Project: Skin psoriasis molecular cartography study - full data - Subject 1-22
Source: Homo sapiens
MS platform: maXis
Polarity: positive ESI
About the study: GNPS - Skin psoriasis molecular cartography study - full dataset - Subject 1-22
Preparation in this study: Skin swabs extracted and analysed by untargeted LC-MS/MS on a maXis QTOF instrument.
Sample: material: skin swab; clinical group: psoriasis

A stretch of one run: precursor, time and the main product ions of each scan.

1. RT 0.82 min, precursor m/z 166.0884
ions <- data.frame(mz_array = c(84.959, 103.057, 120.079, 121.085, 125.976, 131.089, 131.971, 149.063, 162.004, 166.089),
  intensity_array = c(96, 90, 675, 91, 79, 104, 134, 93, 137, 999))

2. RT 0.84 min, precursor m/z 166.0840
ions <- data.frame(mz_array = c(84.957, 85.067, 109.065, 120.080, 140.029, 143.995, 162.009),
  intensity_array = c(104, 132, 42, 999, 76, 122, 90))

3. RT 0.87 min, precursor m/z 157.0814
ions <- data.frame(mz_array = c(103.061, 124.995, 130.087, 157.083),
  intensity_array = c(24, 29, 135, 999))

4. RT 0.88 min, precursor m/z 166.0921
ions <- data.frame(mz_array = c(84.958, 89.061, 109.070, 120.080, 125.988, 131.052, 131.062, 149.061, 162.009),
  intensity_array = c(101, 135, 110, 999, 91, 89, 108, 43, 538))

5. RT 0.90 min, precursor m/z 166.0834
ions <- data.frame(mz_array = c(84.963, 120.080, 121.083, 122.057, 125.983, 142.961, 143.991, 166.087),
  intensity_array = c(59, 657, 54, 97, 111, 104, 61, 999))

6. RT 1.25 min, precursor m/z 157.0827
ions <- data.frame(mz_array = c(97.064, 134.017, 137.023, 157.084),
  intensity_array = c(130, 184, 64, 999))

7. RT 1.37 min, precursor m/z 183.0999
ions <- data.frame(mz_array = c(97.968, 114.965, 115.986, 123.083, 156.965, 159.969, 164.046, 165.103, 183.098),
  intensity_array = c(58, 39, 26, 21, 39, 124, 22, 31, 999))

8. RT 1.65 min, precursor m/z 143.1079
ions <- data.frame(mz_array = c(84.956, 85.037, 85.066, 97.099, 113.964, 125.060, 125.095, 143.107),
  intensity_array = c(49, 72, 76, 183, 80, 59, 87, 999))

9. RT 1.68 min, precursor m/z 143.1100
ions <- data.frame(mz_array = c(97.099, 102.972, 107.085, 113.961, 125.095, 131.967, 137.029, 138.987),
  intensity_array = c(521, 79, 387, 186, 999, 146, 75, 276))

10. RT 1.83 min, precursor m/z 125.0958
ions <- data.frame(mz_array = c(81.068, 84.954, 102.970, 114.959, 125.098),
  intensity_array = c(180, 173, 143, 136, 999))

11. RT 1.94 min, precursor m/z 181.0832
ions <- data.frame(mz_array = c(125.060, 135.052, 136.051, 142.046, 159.965, 181.084),
  intensity_array = c(98, 78, 71, 23, 118, 999))

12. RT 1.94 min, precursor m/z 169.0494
ions <- data.frame(mz_array = c(98.036, 141.051, 169.047),
  intensity_array = c(167, 136, 999))

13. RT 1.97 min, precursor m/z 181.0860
ions <- data.frame(mz_array = c(99.046, 123.082, 137.094, 141.953, 159.976, 162.096, 163.079, 165.091, 181.083),
  intensity_array = c(46, 32, 48, 20, 49, 22, 66, 32, 999))

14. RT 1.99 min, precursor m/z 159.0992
ions <- data.frame(mz_array = c(113.968, 124.998, 141.088, 142.095),
  intensity_array = c(92, 67, 999, 71))

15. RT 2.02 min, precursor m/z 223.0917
ions <- data.frame(mz_array = c(159.972, 168.038, 195.862, 199.092, 223.092),
  intensity_array = c(115, 78, 46, 83, 999))

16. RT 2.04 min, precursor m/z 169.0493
ions <- data.frame(mz_array = c(109.068, 111.043, 138.036, 141.057, 163.014, 169.051),
  intensity_array = c(65, 67, 192, 263, 69, 999))

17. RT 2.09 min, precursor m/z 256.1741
ions <- data.frame(mz_array = c(133.085, 167.085, 183.103, 195.094, 195.122, 196.121, 203.151, 205.002, 237.940, 239.149, 240.151, 241.103, 241.872, 256.175),
  intensity_array = c(87, 47, 28, 60, 18, 42, 39, 42, 38, 999, 165, 29, 20, 42))

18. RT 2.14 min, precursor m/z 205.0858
ions <- data.frame(mz_array = c(124.079, 147.039, 169.084, 176.013, 186.951, 187.094, 188.068, 201.057, 205.084),
  intensity_array = c(95, 72, 115, 110, 78, 159, 53, 97, 999))

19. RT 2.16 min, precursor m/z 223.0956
ions <- data.frame(mz_array = c(124.038, 132.060, 141.958, 176.014, 200.973, 201.017, 206.074, 213.974, 217.984, 223.093),
  intensity_array = c(25, 44, 43, 39, 38, 29, 17, 31, 29, 999))

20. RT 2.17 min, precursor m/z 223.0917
ions <- data.frame(mz_array = c(159.099, 159.978, 177.978, 189.128, 200.969, 204.926, 205.082, 206.086, 207.130, 223.094),
  intensity_array = c(39, 35, 18, 31, 16, 20, 23, 21, 24, 999))

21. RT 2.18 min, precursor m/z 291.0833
ions <- data.frame(mz_array = c(111.012, 123.046, 129.058, 139.039, 147.044, 153.062, 163.040, 165.055, 166.057, 179.066, 181.082, 185.111, 207.064, 244.019, 255.135, 263.078, 275.104, 289.155),
  intensity_array = c(167, 999, 133, 945, 116, 147, 130, 846, 71, 37, 136, 139, 241, 158, 212, 156, 156, 96))

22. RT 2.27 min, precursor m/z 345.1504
ions <- data.frame(mz_array = c(99.043, 124.048, 133.088, 177.117, 185.081, 189.019, 205.809, 221.139, 222.161, 239.149, 255.058, 268.240, 269.111, 283.179, 299.072, 309.186, 310.061, 319.135, 327.204, 328.205, 343.218, 345.152),
  intensity_array = c(117, 89, 78, 108, 453, 80, 39, 64, 46, 121, 87, 34, 91, 66, 91, 76, 57, 62, 144, 185, 57, 999))

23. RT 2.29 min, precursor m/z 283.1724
ions <- data.frame(mz_array = c(89.064, 111.077, 133.088, 161.076, 177.117, 187.173, 199.029, 217.034, 225.028, 237.029, 261.017, 267.119, 273.073, 281.213),
  intensity_array = c(724, 615, 999, 626, 823, 527, 560, 461, 340, 351, 307, 527, 483, 538))

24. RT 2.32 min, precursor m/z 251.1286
ions <- data.frame(mz_array = c(97.065, 101.067, 169.050, 189.088, 191.968, 195.123, 197.041, 217.115, 233.124, 235.157),
  intensity_array = c(473, 999, 230, 810, 770, 891, 257, 257, 486, 918))

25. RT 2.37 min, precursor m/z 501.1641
ions <- data.frame(mz_array = c(137.059, 169.052, 183.100, 183.177, 185.074, 185.093, 211.044, 212.138, 225.112, 234.050, 239.087, 241.095, 251.095, 257.144, 259.096, 274.104, 300.139, 303.139, 317.066, 343.054, 402.142, 501.158),
  intensity_array = c(156, 53, 55, 72, 65, 62, 47, 56, 50, 38, 54, 46, 48, 55, 44, 52, 57, 58, 46, 42, 40, 999))

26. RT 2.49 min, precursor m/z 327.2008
ions <- data.frame(mz_array = c(89.060, 90.059, 95.084, 107.067, 132.055, 133.085, 149.093, 171.081, 177.110, 215.017, 221.144, 222.142, 239.153, 240.148, 283.175, 285.047, 291.108, 300.066, 309.124, 309.180, 325.154, 327.204),
  intensity_array = c(117, 46, 32, 55, 38, 375, 113, 42, 96, 35, 46, 60, 69, 43, 57, 53, 37, 33, 42, 42, 51, 999))

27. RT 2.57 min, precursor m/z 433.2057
ions <- data.frame(mz_array = c(177.110, 180.080, 189.074, 189.119, 209.082, 239.144, 265.138, 279.149, 283.093, 303.090, 304.102, 317.095, 335.174, 385.120, 391.032, 414.827, 415.255, 416.263, 417.200, 417.226, 431.182, 433.203),
  intensity_array = c(110, 71, 66, 90, 54, 70, 51, 56, 69, 131, 96, 62, 56, 70, 61, 83, 658, 162, 88, 99, 58, 999))

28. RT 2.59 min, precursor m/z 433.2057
ions <- data.frame(mz_array = c(99.079, 114.970, 133.089, 136.078, 140.066, 209.079, 221.137, 239.071, 253.097, 265.112, 265.165, 278.151, 303.084, 325.119, 327.189, 327.217, 328.206, 371.101, 379.257, 415.255, 416.262, 433.204),
  intensity_array = c(23, 17, 17, 17, 28, 44, 16, 17, 15, 20, 19, 18, 154, 16, 19, 20, 16, 19, 16, 151, 74, 999))

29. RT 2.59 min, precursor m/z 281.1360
ions <- data.frame(mz_array = c(143.148, 148.089, 159.084, 165.078, 169.083, 177.118, 183.101, 187.110, 202.015, 213.099, 219.934, 221.083, 222.077, 227.128, 235.101, 246.234, 263.147, 263.161, 265.113, 265.141, 279.122, 281.139),
  intensity_array = c(57, 61, 82, 67, 74, 71, 73, 100, 76, 115, 79, 63, 53, 72, 59, 55, 52, 69, 50, 131, 90, 999))

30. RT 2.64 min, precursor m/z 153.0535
ions <- data.frame(mz_array = c(93.035, 111.039, 111.077, 125.058, 135.080, 153.056),
  intensity_array = c(182, 63, 60, 230, 72, 999))

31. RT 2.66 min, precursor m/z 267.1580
ions <- data.frame(mz_array = c(117.073, 119.044, 136.053, 150.099, 159.081, 163.107, 173.101, 176.081, 177.049, 185.135, 205.092, 209.113, 213.103, 244.169, 249.115, 249.143, 250.117, 251.123, 251.146, 251.952, 267.156),
  intensity_array = c(41, 27, 31, 34, 38, 28, 18, 31, 41, 38, 23, 38, 19, 10, 72, 38, 40, 29, 19, 16, 999))

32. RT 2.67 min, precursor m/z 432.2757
ions <- data.frame(mz_array = c(133.088, 151.033, 177.093, 177.114, 181.045, 209.158, 212.039, 218.151, 221.142, 235.099, 255.188, 265.114, 293.069, 295.102, 328.097, 332.122, 357.242, 371.246, 413.125, 415.256, 416.256, 432.278),
  intensity_array = c(154, 138, 149, 300, 135, 118, 118, 105, 261, 300, 135, 237, 149, 154, 171, 154, 116, 116, 99, 999, 187, 652))

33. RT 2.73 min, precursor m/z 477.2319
ions <- data.frame(mz_array = c(89.058, 133.082, 167.101, 195.122, 207.106, 215.098, 215.132, 249.107, 251.147, 260.095, 263.141, 267.155, 275.120, 291.111, 295.098, 334.110, 353.222, 419.182, 441.184, 459.280, 460.290, 477.229),
  intensity_array = c(59, 72, 43, 41, 60, 46, 45, 98, 41, 50, 59, 57, 39, 55, 83, 52, 79, 57, 59, 332, 39, 999))

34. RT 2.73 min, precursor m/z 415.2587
ions <- data.frame(mz_array = c(103.040, 133.084, 175.083, 177.123, 185.124, 187.123, 199.055, 206.087, 216.127, 221.139, 273.021, 283.142, 289.108, 369.137, 397.227, 413.180, 415.258),
  intensity_array = c(122, 221, 99, 130, 87, 87, 87, 130, 111, 178, 54, 200, 95, 78, 145, 54, 999))

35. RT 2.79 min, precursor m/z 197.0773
ions <- data.frame(mz_array = c(113.965, 137.061, 169.068, 178.081, 178.100, 179.075, 179.113, 197.080),
  intensity_array = c(147, 223, 155, 73, 175, 285, 31, 999))

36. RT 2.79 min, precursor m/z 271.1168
ions <- data.frame(mz_array = c(165.089, 183.085, 193.069, 193.127, 195.099, 199.119, 200.075, 211.078, 213.048, 219.137, 229.005, 235.136, 237.112, 244.050, 247.014, 249.064, 252.131, 255.125, 256.114, 265.253, 269.154, 271.113),
  intensity_array = c(206, 134, 204, 107, 115, 179, 123, 158, 115, 112, 121, 75, 134, 145, 134, 126, 91, 153, 59, 59, 115, 999))

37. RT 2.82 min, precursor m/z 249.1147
ions <- data.frame(mz_array = c(113.055, 129.072, 152.050, 157.059, 157.082, 159.078, 189.096, 193.052, 203.106, 214.113, 216.079, 221.116, 227.106, 241.072),
  intensity_array = c(378, 829, 731, 317, 877, 646, 926, 512, 682, 463, 743, 938, 999, 719))

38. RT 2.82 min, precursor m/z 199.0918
ions <- data.frame(mz_array = c(133.026, 174.977, 181.130, 183.098, 187.023, 199.093),
  intensity_array = c(141, 198, 139, 218, 96, 999))

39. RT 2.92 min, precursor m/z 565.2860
ions <- data.frame(mz_array = c(89.061, 133.084, 163.034, 169.044, 181.051, 219.099, 251.122, 253.138, 263.736, 281.144, 307.162, 309.160, 323.144, 331.162, 339.172, 353.081, 365.088, 509.261, 548.328, 563.138, 563.213, 565.286),
  intensity_array = c(53, 70, 52, 53, 93, 72, 136, 63, 53, 68, 89, 68, 71, 69, 124, 54, 68, 57, 54, 372, 74, 999))

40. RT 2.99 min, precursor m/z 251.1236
ions <- data.frame(mz_array = c(127.073, 130.075, 135.083, 135.103, 148.084, 151.079, 153.090, 173.133, 175.071, 175.109, 177.125, 179.035, 187.074, 191.079, 208.131, 233.117, 234.112, 249.106, 251.124),
  intensity_array = c(64, 79, 121, 86, 84, 64, 57, 65, 49, 57, 60, 49, 48, 79, 110, 51, 91, 51, 999))

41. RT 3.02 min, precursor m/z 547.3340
ions <- data.frame(mz_array = c(87.046, 89.059, 133.085, 177.111, 178.118, 183.099, 219.119, 221.134, 265.163, 269.047, 283.151, 284.170, 291.118, 307.115, 307.151, 309.185, 310.298, 321.114, 321.160, 331.106, 545.202, 547.327),
  intensity_array = c(116, 130, 632, 919, 169, 112, 110, 196, 279, 128, 236, 110, 277, 114, 316, 120, 108, 130, 133, 130, 253, 999))

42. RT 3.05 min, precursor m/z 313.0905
ions <- data.frame(mz_array = c(97.028, 151.039, 152.040, 161.099, 169.046, 177.107, 181.053, 181.084, 193.148, 214.137, 227.056, 235.028, 237.093, 253.071, 253.099, 257.057, 260.050, 269.129, 273.183, 277.135, 278.086, 311.003),
  intensity_array = c(318, 999, 202, 243, 307, 161, 270, 299, 206, 202, 153, 150, 281, 247, 318, 172, 228, 210, 157, 153, 206, 191))

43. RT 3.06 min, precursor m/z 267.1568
ions <- data.frame(mz_array = c(99.044, 109.067, 157.061, 159.077, 174.072, 187.074, 189.058, 204.074, 207.104, 209.114, 231.096, 231.141, 237.106, 243.057, 249.112, 250.112, 250.145, 267.156),
  intensity_array = c(17, 8, 7, 9, 5, 17, 7, 8, 7, 9, 6, 8, 15, 5, 255, 24, 6, 999))

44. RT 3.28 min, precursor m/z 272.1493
ions <- data.frame(mz_array = c(99.039, 137.063, 155.084, 171.099, 172.065, 172.155, 173.067, 173.081, 174.079, 180.144, 189.004, 198.088, 239.170, 239.252, 245.064, 254.295, 263.086, 272.152),
  intensity_array = c(16, 65, 39, 38, 74, 50, 44, 52, 192, 43, 16, 59, 56, 17, 13, 25, 31, 999))

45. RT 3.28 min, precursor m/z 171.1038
ions <- data.frame(mz_array = c(97.099, 107.083, 107.101, 125.094, 135.072, 154.085, 154.944, 159.028),
  intensity_array = c(188, 174, 44, 999, 181, 157, 112, 119))

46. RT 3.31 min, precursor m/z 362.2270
ions <- data.frame(mz_array = c(89.061, 133.082, 135.048, 162.068, 163.106, 171.116, 175.095, 177.068, 177.108, 184.112, 195.121, 204.044, 207.139, 217.108, 219.123, 235.035, 295.073, 309.190, 315.115, 327.220, 352.659, 362.227),
  intensity_array = c(249, 999, 121, 218, 121, 136, 121, 151, 205, 216, 131, 108, 121, 134, 167, 146, 144, 144, 108, 190, 116, 175))

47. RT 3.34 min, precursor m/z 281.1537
ions <- data.frame(mz_array = c(99.082, 111.043, 126.060, 133.064, 147.085, 151.076, 151.976, 155.039, 158.995, 161.095, 163.074, 163.110, 181.123, 187.111, 188.120, 189.021, 242.032, 247.123, 263.157, 265.146, 265.180, 279.094),
  intensity_array = c(739, 687, 479, 635, 468, 572, 468, 614, 749, 989, 812, 687, 489, 572, 874, 500, 749, 510, 999, 520, 572, 687))

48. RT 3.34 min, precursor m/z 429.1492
ions <- data.frame(mz_array = c(124.087, 144.084, 145.100, 185.116, 187.096, 195.109, 211.024, 217.045, 225.081, 225.148, 232.074, 251.198, 281.152, 327.120, 363.085, 373.218, 397.251, 410.153, 426.255, 427.260, 427.324, 429.147),
  intensity_array = c(184, 285, 191, 206, 238, 249, 191, 227, 220, 177, 213, 249, 371, 180, 245, 180, 184, 180, 202, 220, 177, 999))

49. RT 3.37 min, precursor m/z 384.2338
ions <- data.frame(mz_array = c(89.059, 125.059, 133.083, 153.090, 166.091, 167.070, 169.092, 177.113, 183.145, 184.070, 193.155, 205.136, 221.137, 231.107, 263.081, 273.019, 311.089, 325.172, 363.104, 367.173, 369.184, 372.223),
  intensity_array = c(999, 171, 538, 151, 228, 171, 151, 435, 176, 154, 140, 162, 140, 148, 142, 216, 159, 194, 179, 219, 196, 179))

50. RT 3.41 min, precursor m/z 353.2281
ions <- data.frame(mz_array = c(97.056, 113.055, 125.062, 151.070, 165.085, 167.109, 199.148, 207.089, 209.145, 219.021, 225.127, 245.122, 294.179, 308.145, 335.111, 335.156, 335.220, 337.197, 345.176, 351.184, 351.213, 353.232),
  intensity_array = c(53, 40, 40, 73, 40, 53, 40, 61, 40, 50, 44, 40, 41, 40, 53, 45, 122, 96, 57, 72, 105, 999))

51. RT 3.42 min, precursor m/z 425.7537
ions <- data.frame(mz_array = c(90.068, 103.044, 123.041, 131.084, 133.089, 139.071, 167.067, 171.103, 177.114, 188.085, 213.100, 223.150, 233.080, 258.078, 269.079, 303.153, 389.001, 408.251, 417.733, 423.238, 424.143, 424.245),
  intensity_array = c(433, 398, 531, 447, 482, 363, 391, 496, 454, 370, 412, 391, 356, 349, 419, 489, 447, 447, 405, 999, 335, 321))

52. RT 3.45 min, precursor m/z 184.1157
ions <- data.frame(mz_array = c(95.013, 96.996, 97.969, 97.987, 98.975, 124.044, 125.057, 125.099, 135.084, 145.109, 155.069, 155.104, 157.145, 160.933, 161.099, 165.090, 166.095, 167.103, 179.112, 180.111, 184.114),
  intensity_array = c(158, 194, 197, 166, 144, 225, 203, 158, 103, 122, 175, 169, 147, 166, 999, 314, 161, 225, 278, 219, 960))

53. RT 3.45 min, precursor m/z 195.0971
ions <- data.frame(mz_array = c(86.029, 168.139, 195.098),
  intensity_array = c(122, 113, 999))

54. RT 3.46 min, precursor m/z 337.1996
ions <- data.frame(mz_array = c(95.053, 109.060, 173.097, 179.108, 184.112, 199.032, 201.061, 201.129, 207.141, 227.186, 236.037, 276.098, 283.191, 289.107, 301.179, 314.101, 317.213, 320.148, 320.193, 333.088, 335.115, 335.195),
  intensity_array = c(382, 655, 500, 344, 359, 375, 390, 421, 460, 601, 320, 445, 624, 406, 999, 531, 382, 445, 406, 375, 445, 695))

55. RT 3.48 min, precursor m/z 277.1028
ions <- data.frame(mz_array = c(109.066, 125.020, 152.079, 172.986, 173.015, 199.130, 204.099, 204.138, 211.079, 213.084, 213.151, 220.087, 221.130, 231.125, 235.094, 237.086, 250.089, 251.081, 258.289, 261.140, 261.185, 275.120),
  intensity_array = c(331, 579, 376, 331, 436, 594, 443, 346, 736, 481, 383, 466, 113, 368, 331, 999, 210, 428, 293, 270, 278, 398))

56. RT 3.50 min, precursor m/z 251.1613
ions <- data.frame(mz_array = c(110.031, 155.103, 169.105, 189.162, 205.170, 235.169, 251.160),
  intensity_array = c(23, 22, 6, 15, 27, 23, 999))

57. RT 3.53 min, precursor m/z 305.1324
ions <- data.frame(mz_array = c(139.111, 167.104, 187.089, 187.110, 202.079, 203.076, 215.145, 221.079, 223.085, 239.117, 247.125, 265.106, 282.055, 289.177, 303.117, 303.173, 305.135),
  intensity_array = c(47, 95, 18, 46, 46, 55, 51, 40, 21, 55, 46, 47, 32, 31, 64, 45, 999))

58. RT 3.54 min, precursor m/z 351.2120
ions <- data.frame(mz_array = c(161.059, 174.091, 178.138, 179.067, 207.097, 219.013, 233.185, 235.089, 249.114, 250.167, 255.086, 275.068, 277.095, 289.176, 293.168, 305.103, 307.182, 333.184, 342.246, 349.143, 349.200, 351.215),
  intensity_array = c(42, 59, 47, 67, 39, 39, 39, 98, 42, 36, 41, 47, 75, 40, 173, 40, 38, 39, 39, 50, 177, 999))

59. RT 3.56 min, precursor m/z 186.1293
ions <- data.frame(mz_array = c(99.061, 111.080, 163.115, 164.112, 181.122, 182.124, 186.129),
  intensity_array = c(268, 131, 999, 82, 196, 67, 540))

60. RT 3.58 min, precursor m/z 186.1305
ions <- data.frame(mz_array = c(99.083, 105.068, 127.094, 128.956, 143.089, 145.101, 163.113, 164.115, 169.167, 174.038, 181.126, 181.952, 182.123, 186.129),
  intensity_array = c(94, 112, 76, 166, 128, 198, 993, 160, 94, 104, 376, 264, 26, 999))
